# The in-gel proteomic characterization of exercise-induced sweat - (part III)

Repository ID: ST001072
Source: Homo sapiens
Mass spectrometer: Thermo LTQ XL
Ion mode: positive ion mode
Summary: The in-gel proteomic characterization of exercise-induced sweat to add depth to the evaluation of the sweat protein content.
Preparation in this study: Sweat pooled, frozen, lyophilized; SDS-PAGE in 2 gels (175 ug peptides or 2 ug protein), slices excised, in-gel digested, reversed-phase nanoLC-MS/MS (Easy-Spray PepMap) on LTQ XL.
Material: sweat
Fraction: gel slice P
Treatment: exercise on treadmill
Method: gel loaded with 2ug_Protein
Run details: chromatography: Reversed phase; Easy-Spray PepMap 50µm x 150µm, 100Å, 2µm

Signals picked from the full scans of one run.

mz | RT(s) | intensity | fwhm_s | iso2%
731.365 | 1119 | 2.4e4 | 37 | -
366.151 | 1125 | 5.3e4 | 179 | -
1228.710 | 1125 | 4.5e4 | 45 | -
541.223 | 1125 | 4.2e4 | 81 | -
730.304 | 1125 | 3.7e4 | 124 | -
611.335 | 1125 | 3.2e4 | 64 | -
604.274 | 1125 | 2.8e4 | 108 | -
641.821 | 1132 | 4.5e4 | 77 | -
483.217 | 1132 | 2.4e4 | 39 | -
613.230 | 1132 | 2.3e4 | 176 | -
1139.430 | 1139 | 6.8e4 | 138 | -
745.381 | 1139 | 6.2e4 | 59 | -
427.241 | 1139 | 4.3e4 | 52 | -
729.297 | 1139 | 3.4e4 | 40 | -
944.442 | 1139 | 2.6e4 | 86 | -
570.298 | 1139 | 2.2e4 | 59 | -
701.347 | 1146 | 7.5e4 | 87 | -
653.270 | 1146 | 5.3e4 | 106 | -
721.353 | 1146 | 5.0e4 | 76 | -
798.313 | 1146 | 4.2e4 | 102 | -
733.406 | 1146 | 2.9e4 | 46 | -
670.304 | 1146 | 2.8e4 | 65 | -
401.145 | 1153 | 5.5e4 | 159 | -
793.845 | 1153 | 4.1e4 | 82 | -
1141.400 | 1153 | 3.3e4 | 94 | -
629.315 | 1159 | 4.5e4 | 108 | -
441.739 | 1159 | 2.0e4 | 38 | -
1086.460 | 1166 | 3.1e4 | 65 | -
1140.437 | 1166 | 3.1e4 | 86 | -
356.068 | 1166 | 2.6e4 | 231 | -
559.728 | 1172 | 5.6e4 | 153 | -
531.318 | 1172 | 5.0e4 | 30 | -
359.101 | 1172 | 4.6e4 | 44 | -
731.330 | 1172 | 3.7e4 | 94 | -
1015.476 | 1172 | 2.5e4 | 57 | -
360.085 | 1172 | 1.8e4 | 43 | -
557.748 | 1178 | 5.2e4 | 24 | -
796.331 | 1178 | 3.6e4 | 138 | -
488.143 | 1178 | 3.3e4 | 45 | -
818.313 | 1178 | 3.0e4 | 65 | -
371.228 | 1178 | 2.5e4 | 80 | -
792.356 | 1178 | 2.2e4 | 80 | -
873.406 | 1184 | 3.9e4 | 80 | -
862.458 | 1184 | 2.7e4 | 120 | -
789.853 | 1184 | 2.3e4 | 65 | -
353.218 | 1184 | 2.0e4 | 80 | -
1147.493 | 1190 | 6.3e4 | 20 | -
1005.473 | 1190 | 5.9e4 | 33 | -
458.259 | 1190 | 4.7e4 | 44 | -
406.106 | 1190 | 4.3e4 | 121 | -
375.132 | 1190 | 4.0e4 | 39 | -
427.127 | 1190 | 1.5e4 | 32 | -
520.260 | 1196 | 6.5e4 | 168 | -
601.281 | 1196 | 4.9e4 | 28 | -
802.367 | 1196 | 3.1e4 | 94 | -
676.351 | 1196 | 1.8e4 | 28 | -
567.226 | 1204 | 4.2e4 | 55 | -
660.295 | 1204 | 4.2e4 | 136 | -
724.344 | 1204 | 1.9e4 | 51 | -
441.239 | 1211 | 2.8e4 | 104 | -
638.312 | 1211 | 2.0e4 | 104 | -
509.934 | 1211 | 2.0e4 | 51 | -
709.349 | 1218 | 2.4e4 | 83 | -
757.426 | 1218 | 2.2e4 | 112 | -
1099.437 | 1226 | 4.4e4 | 77 | -
1133.434 | 1226 | 3.9e4 | 117 | -
430.086 | 1226 | 2.0e4 | 102 | -
626.312 | 1233 | 3.2e4 | 119 | -
793.845 | 1233 | 2.5e4 | 29 | -
501.227 | 1233 | 2.4e4 | 81 | -
992.434 | 1233 | 2.1e4 | 35 | -
447.183 | 1233 | 1.9e4 | 91 | -
782.365 | 1233 | 1.5e4 | 83 | -
531.091 | 1240 | 3.1e4 | 131 | -
796.417 | 1240 | 3.0e4 | 70 | -
1069.461 | 1240 | 2.0e4 | 77 | -
578.952 | 1247 | 2.0e4 | 83 | -
377.148 | 1247 | 1.6e4 | 78 | -
468.993 | 1247 | 1.6e4 | 69 | -
588.296 | 1247 | 1.5e4 | 90 | -
526.230 | 1254 | 4.7e4 | 42 | -
437.202 | 1254 | 4.1e4 | 205 | -
589.257 | 1254 | 3.7e4 | 110 | -
518.220 | 1254 | 3.6e4 | 117 | -
539.125 | 1254 | 2.4e4 | 135 | -
744.289 | 1254 | 2.3e4 | 87 | -
1054.471 | 1261 | 4.0e4 | 62 | -
386.021 | 1261 | 1.8e4 | 155 | -
788.846 | 1261 | 1.6e4 | 70 | -
389.184 | 1268 | 7.5e4 | 34 | -
617.363 | 1268 | 6.6e4 | 41 | -
717.427 | 1268 | 5.0e4 | 34 | -
805.383 | 1268 | 4.8e4 | 54 | -
485.069 | 1268 | 3.5e4 | 145 | -
825.390 | 1268 | 3.5e4 | 27 | -
536.251 | 1268 | 3.3e4 | 27 | -
634.391 | 1268 | 3.2e4 | 54 | -
879.392 | 1268 | 3.1e4 | 27 | -
571.322 | 1268 | 2.5e4 | 27 | -
386.120 | 1268 | 2.0e4 | 178 | -
735.385 | 1274 | 8.0e4 | 41 | -
1067.544 | 1274 | 7.5e4 | 20 | -
371.173 | 1274 | 7.5e4 | 34 | -
1069.517 | 1274 | 6.5e4 | 27 | -
376.193 | 1274 | 6.2e4 | 20 | -
414.220 | 1274 | 6.2e4 | 27 | -
518.241 | 1274 | 6.0e4 | 48 | -
486.061 | 1274 | 4.0e4 | 110 | -
558.966 | 1274 | 2.7e4 | 123 | -
617.310 | 1274 | 1.9e4 | 27 | -
459.034 | 1281 | 6.7e4 | 186 | -
951.399 | 1281 | 5.4e4 | 124 | -
508.985 | 1281 | 2.5e4 | 131 | -
1049.365 | 1281 | 2.4e4 | 124 | -
724.281 | 1281 | 1.4e4 | 69 | -
517.144 | 1288 | 6.5e4 | 175 | -
567.275 | 1288 | 2.4e4 | 116 | -
496.238 | 1288 | 1.9e4 | 76 | -
911.473 | 1288 | 1.8e4 | 118 | -
583.354 | 1295 | 4.6e4 | 53 | -
887.039 | 1302 | 2.7e4 | 96 | -
1096.436 | 1302 | 2.6e4 | 145 | -
573.999 | 1302 | 2.3e4 | 41 | -
509.109 | 1302 | 1.8e4 | 95 | -
1038.433 | 1309 | 3.9e4 | 83 | -
985.008 | 1309 | 3.6e4 | 82 | -
904.115 | 1309 | 2.5e4 | 96 | -
1153.421 | 1315 | 8.0e4 | 33 | -
601.787 | 1315 | 7.3e4 | 39 | -
865.406 | 1315 | 7.1e4 | 26 | -
546.227 | 1315 | 5.3e4 | 34 | -
437.052 | 1315 | 4.5e4 | 157 | -
547.219 | 1315 | 4.4e4 | 48 | -
486.042 | 1315 | 3.8e4 | 80 | -
464.080 | 1315 | 3.8e4 | 103 | -
463.087 | 1315 | 3.0e4 | 116 | -
458.260 | 1315 | 2.8e4 | 26 | -
906.090 | 1315 | 1.9e4 | 47 | -
937.195 | 1315 | 1.9e4 | 62 | -
388.254 | 1320 | 8.2e4 | 48 | -
750.379 | 1320 | 6.6e4 | 34 | -
523.233 | 1320 | 5.3e4 | 41 | -
377.111 | 1320 | 5.1e4 | 47 | -
360.085 | 1320 | 3.8e4 | 26 | -
784.231 | 1320 | 3.6e4 | 55 | -
440.079 | 1320 | 1.8e4 | 76 | -
471.972 | 1320 | 1.4e4 | 62 | -
487.065 | 1320 | 1.3e4 | 139 | -
708.137 | 1327 | 7.1e4 | 82 | -
435.073 | 1327 | 4.3e4 | 102 | -
961.057 | 1327 | 2.6e4 | 82 | -
710.116 | 1327 | 2.5e4 | 62 | -
1121.377 | 1327 | 2.3e4 | 76 | -
1039.439 | 1327 | 2.0e4 | 67 | -
926.100 | 1327 | 1.9e4 | 69 | -
1014.975 | 1327 | 1.9e4 | 62 | -
557.018 | 1327 | 1.5e4 | 82 | -
686.155 | 1335 | 7.4e4 | 79 | -
808.436 | 1335 | 6.9e4 | 23 | -
972.423 | 1335 | 6.4e4 | 62 | -
979.018 | 1335 | 3.4e4 | 69 | -
467.970 | 1335 | 3.3e4 | 161 | -
1381.110 | 1335 | 3.0e4 | 50 | -
918.987 | 1335 | 2.9e4 | 101 | -
1102.454 | 1335 | 2.8e4 | 43 | -
562.985 | 1335 | 2.7e4 | 152 | -
443.013 | 1335 | 2.2e4 | 62 | -
838.446 | 1335 | 2.2e4 | 43 | -
508.274 | 1335 | 1.6e4 | 50 | -
1002.982 | 1335 | 1.6e4 | 82 | -
996.044 | 1335 | 1.5e4 | 43 | -
498.935 | 1335 | 1.2e4 | 69 | -
963.038 | 1342 | 7.8e4 | 90 | 34
983.042 | 1342 | 5.8e4 | 93 | -
487.003 | 1342 | 5.8e4 | 137 | -
923.019 | 1342 | 4.7e4 | 61 | -
906.033 | 1342 | 4.2e4 | 148 | -
907.058 | 1342 | 4.1e4 | 109 | -
1261.157 | 1342 | 3.0e4 | 56 | 68
882.135 | 1342 | 2.8e4 | 82 | -
496.977 | 1342 | 2.7e4 | 156 | -
1333.187 | 1342 | 2.0e4 | 69 | -
937.985 | 1342 | 1.7e4 | 36 | -
519.138 | 1342 | 1.5e4 | 89 | -
1061.454 | 1350 | 6.4e4 | 21 | -
903.013 | 1350 | 6.4e4 | 110 | 43
895.026 | 1350 | 6.3e4 | 95 | -
383.006 | 1350 | 5.7e4 | 168 | -
845.100 | 1350 | 4.0e4 | 95 | -
931.005 | 1350 | 3.9e4 | 110 | -
484.973 | 1350 | 3.8e4 | 148 | -
543.323 | 1350 | 3.8e4 | 94 | -
1285.119 | 1350 | 3.7e4 | 69 | -
929.036 | 1350 | 3.7e4 | 76 | -
1281.183 | 1350 | 3.6e4 | 110 | -
1120.374 | 1350 | 3.4e4 | 123 | -
1385.086 | 1350 | 3.0e4 | 50 | -
556.988 | 1350 | 2.9e4 | 93 | -
938.995 | 1350 | 2.7e4 | 95 | -
1287.115 | 1350 | 2.7e4 | 74 | -
